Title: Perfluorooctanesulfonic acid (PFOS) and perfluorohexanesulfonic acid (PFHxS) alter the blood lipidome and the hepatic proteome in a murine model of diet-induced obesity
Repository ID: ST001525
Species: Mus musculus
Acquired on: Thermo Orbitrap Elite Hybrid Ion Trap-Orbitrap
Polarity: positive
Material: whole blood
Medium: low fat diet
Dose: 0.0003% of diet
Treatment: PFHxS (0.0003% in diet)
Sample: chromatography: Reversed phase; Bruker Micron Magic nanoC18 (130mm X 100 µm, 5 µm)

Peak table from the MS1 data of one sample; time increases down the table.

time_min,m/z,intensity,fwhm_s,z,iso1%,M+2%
40.11,790.551,2.9e3,15,-,-,-
40.11,687.427,2.7e3,39,1,44,-
40.11,753.499,2.6e3,39,1,51,-
40.11,797.525,2.0e3,51,1,71,-
40.11,781.186,2.0e3,133,-,-,-
40.11,814.551,1.5e3,43,-,-,-
40.11,643.401,1.4e3,42,-,-,-
40.11,639.105,1.3e3,69,-,-,-
40.11,776.231,1.2e3,108,-,-,-
40.11,885.577,1.2e3,22,-,-,-
40.11,355.487,1.2e3,27,-,-,-
40.11,404.943,1.1e3,93,-,-,-
40.11,1078.262,9.5e2,86,-,-,-
40.11,393.296,9.3e2,57,-,-,-
40.11,599.375,8.7e2,28,-,-,-
40.19,685.471,4.2e3,14,-,-,-
40.19,729.497,3.5e3,13,-,-,-
40.19,702.498,3.2e3,16,-,-,-
40.19,850.249,3.2e3,107,1,69,52
40.19,746.524,3.1e3,13,-,-,-
40.19,628.193,2.8e3,93,-,-,-
40.19,702.212,1.9e3,103,1,56,38
40.19,506.086,1.7e3,169,-,-,-
40.19,929.265,1.4e3,114,-,-,-
40.19,770.524,1.4e3,34,-,-,-
40.19,709.473,1.3e3,46,-,-,-
40.19,630.192,1.2e3,57,-,-,-
40.19,457.083,1.0e3,95,-,-,-
40.19,433.047,1.0e3,124,-,-,-
40.24,641.446,3.4e3,11,-,-,-
40.24,658.472,3.2e3,14,-,-,-
40.24,857.203,2.2e3,115,-,-,-
40.24,760.480,1.7e3,61,-,-,-
40.24,1072.306,1.4e3,107,1,98,-
40.24,544.339,1.1e3,37,-,-,-
40.29,1146.325,2.6e3,90,-,-,-
40.29,1148.324,2.2e3,104,1,89,-
40.29,537.534,2.0e3,139,-,-,-
40.29,355.385,9.7e2,69,-,-,-
40.29,537.967,9.5e2,104,-,-,-
40.29,526.328,9.3e2,44,-,-,-
40.29,433.065,9.2e2,67,-,-,-
40.29,983.257,7.6e2,41,-,-,-
40.36,531.349,1.2e4,15,1,23,-
40.36,727.459,2.6e3,27,-,-,-
40.36,771.485,2.0e3,18,-,-,-
40.36,463.948,1.4e3,169,-,-,-
40.36,823.537,1.4e3,33,-,-,-
40.36,419.038,1.2e3,118,-,-,-
40.44,487.323,7.1e3,15,-,-,-
40.44,461.951,5.9e3,170,-,-,-
40.44,647.432,3.7e3,21,1,25,-
40.44,399.272,3.6e3,12,-,-,-
40.44,683.433,3.5e3,20,1,60,-
40.44,691.459,3.2e3,27,1,46,-
40.44,735.484,3.0e3,24,1,45,-
40.44,433.256,2.1e3,21,-,-,-
40.44,779.511,1.7e3,27,1,62,-
40.44,521.307,1.6e3,17,-,-,-
40.44,565.333,1.5e3,23,-,-,-
40.44,507.083,1.2e3,129,-,-,-
40.44,717.457,9.5e2,57,-,-,-
40.44,385.960,8.7e2,81,-,-,-
40.44,669.477,8.3e2,22,-,-,-
40.49,551.354,8.8e3,24,1,30,-
40.49,595.380,8.7e3,21,1,30,-
40.49,639.406,6.7e3,24,1,38,-
40.49,603.406,2.7e3,19,1,39,-
40.49,559.380,1.9e3,19,-,-,-
40.49,628.903,1.1e3,61,-,-,-
40.49,673.431,8.4e2,42,-,-,-
40.49,355.529,8.3e2,27,-,-,-
40.56,507.328,1.1e4,22,1,29,-
40.56,462.948,4.3e3,160,-,-,-
40.56,354.639,1.3e3,91,-,-,-
40.56,448.099,1.2e3,64,-,-,-
40.56,1150.323,1.0e3,69,-,-,-
40.56,515.354,9.6e2,32,-,-,-
40.56,1154.279,9.1e2,116,-,-,-
40.56,777.231,9.1e2,29,-,-,-
40.56,471.329,7.9e2,19,-,-,-
40.56,584.375,7.4e2,22,-,-,-
40.56,354.710,7.1e2,24,-,-,-
40.64,419.277,1.2e4,18,1,23,-
40.64,463.302,1.1e4,18,1,26,-
40.64,375.251,7.9e3,16,1,19,-
40.64,425.215,4.8e3,15,-,-,-
40.64,355.501,1.6e3,81,-,-,-
40.64,432.068,1.6e3,128,-,-,-
40.64,354.645,1.3e3,59,-,-,-
40.64,420.031,9.3e2,85,-,-,-
40.64,971.243,7.0e2,18,-,-,-
40.69,782.494,1.1e3,43,-,-,-
40.69,405.961,1.1e3,155,-,-,-
40.69,1074.306,1.0e3,122,-,-,-
40.69,384.987,9.9e2,84,-,-,-
40.69,804.506,8.9e2,42,-,-,-
40.69,354.691,8.6e2,29,-,-,-
40.69,699.408,7.2e2,18,-,-,-
40.73,354.804,1.2e3,34,-,-,-
40.73,355.507,1.1e3,54,-,-,-
40.73,355.547,8.2e2,7,-,-,-
40.76,665.459,2.0e3,185,-,-,-
40.76,471.096,1.8e3,88,-,-,-
40.76,384.951,1.1e3,103,-,-,-
40.78,739.471,8.3e2,60,-,-,-
40.78,606.890,7.8e2,26,-,-,-
40.78,603.157,6.9e2,30,-,-,-
40.78,376.260,5.5e2,26,-,-,-
40.81,355.518,1.2e3,30,-,-,-
40.81,355.456,1.1e3,18,-,-,-
40.81,370.085,9.4e2,87,-,-,-
40.81,1023.216,6.6e2,18,1,86,-
40.87,1151.280,1.3e3,131,-,-,-
40.87,354.682,1.0e3,33,-,-,-
40.87,355.524,9.3e2,34,-,-,-
40.87,355.564,9.2e2,11,-,-,-
40.87,1045.598,6.3e2,20,-,-,-
40.87,864.537,5.7e2,23,-,-,-
40.92,639.071,1.2e3,185,-,-,-
40.92,383.102,8.3e2,33,-,-,-
40.92,630.191,5.2e2,17,-,-,-
40.95,354.729,1.2e3,15,-,-,-
40.95,531.386,1.0e3,51,-,-,-
40.95,354.581,9.7e2,18,-,-,-
40.95,381.262,9.4e2,23,-,-,-
40.95,619.438,6.6e2,13,-,-,-
40.95,464.944,5.9e2,7,-,-,-
40.97,458.971,1.6e3,146,1,35,-
40.97,355.597,1.2e3,104,-,-,-
40.97,405.978,6.6e2,40,-,-,-
40.99,354.763,8.0e2,86,-,-,-
41.03,399.006,6.6e3,158,1,31,-
41.03,404.986,6.6e2,25,-,-,-
41.03,538.538,5.8e2,22,-,-,-
41.06,355.646,5.9e2,77,-,-,-
41.13,463.130,7.9e3,14,1,30,22
41.13,449.113,2.1e3,10,-,-,-
41.13,355.414,8.8e2,88,-,-,-
41.19,363.022,2.6e3,178,-,-,-
41.19,355.581,8.7e2,97,-,-,-
41.23,441.210,1.1e3,133,-,-,-
41.23,354.770,6.8e2,24,-,-,-
41.23,655.121,6.0e2,103,-,-,-
41.28,469.080,8.6e3,16,-,-,-
41.28,417.040,5.7e3,36,-,-,-
41.28,409.115,2.0e3,16,-,-,-
41.28,654.142,1.2e3,117,-,-,-
41.28,354.775,9.4e2,75,-,-,-
41.28,473.023,7.2e2,45,-,-,-
41.28,421.992,5.5e2,22,-,-,-
41.28,354.488,5.4e2,35,-,-,-
41.34,352.340,5.9e3,122,1,24,-
41.34,354.543,1.0e3,54,-,-,-
41.34,355.355,9.7e2,26,-,-,-
41.34,355.509,9.1e2,32,-,-,-
41.34,565.566,6.9e2,25,-,-,-
41.34,640.071,5.9e2,50,-,-,-
41.34,1099.254,5.1e2,23,-,-,-
41.40,667.175,3.8e3,55,1,53,-
41.40,355.505,1.3e3,91,-,-,-
41.40,638.126,8.6e2,63,-,-,-
41.40,369.989,8.6e2,68,-,-,-
41.40,453.141,8.0e2,30,-,-,-
41.40,809.517,6.8e2,27,-,-,-
41.40,397.117,6.0e2,42,-,-,-
41.44,765.491,8.8e2,36,2,94,-
41.44,354.499,6.4e2,64,-,-,-
41.47,554.175,3.1e3,26,-,-,-
41.47,355.380,1.2e3,32,-,-,-
41.47,355.487,9.8e2,36,-,-,-
41.47,743.477,8.5e2,28,2,84,-
41.47,383.101,7.5e2,62,-,-,-
41.47,556.173,7.4e2,56,-,-,-
41.47,598.134,7.0e2,28,-,-,-
41.47,721.464,6.2e2,28,-,-,-
41.51,354.595,1.2e3,32,-,-,-
41.51,354.600,1.1e3,24,-,-,-
41.51,355.543,1.0e3,22,-,-,-
41.51,354.578,5.8e2,18,-,-,-
41.54,354.695,1.8e3,42,-,-,-
41.54,361.067,9.6e2,23,-,-,-
41.54,354.548,8.6e2,22,-,-,-
41.54,355.663,8.3e2,68,-,-,-
41.54,787.503,8.0e2,33,2,116,-
41.56,355.400,1.5e3,48,-,-,-
41.56,355.534,1.1e3,16,-,-,-
41.56,354.554,1.1e3,26,-,-,-
41.56,355.613,1.0e3,47,-,-,-
41.56,355.588,9.6e2,21,-,-,-
41.56,355.562,8.2e2,21,-,-,-
41.56,355.571,6.6e2,13,-,-,-
41.56,356.497,5.8e2,68,-,-,-
41.59,537.149,1.3e3,23,-,-,-
41.59,669.156,1.0e3,16,-,-,-
41.59,713.090,7.5e2,87,-,-,-
41.59,449.096,7.3e2,102,-,-,-
41.59,355.640,6.7e2,42,-,-,-
41.59,801.161,6.3e2,64,-,-,-
41.66,947.219,1.3e4,109,1,88,79
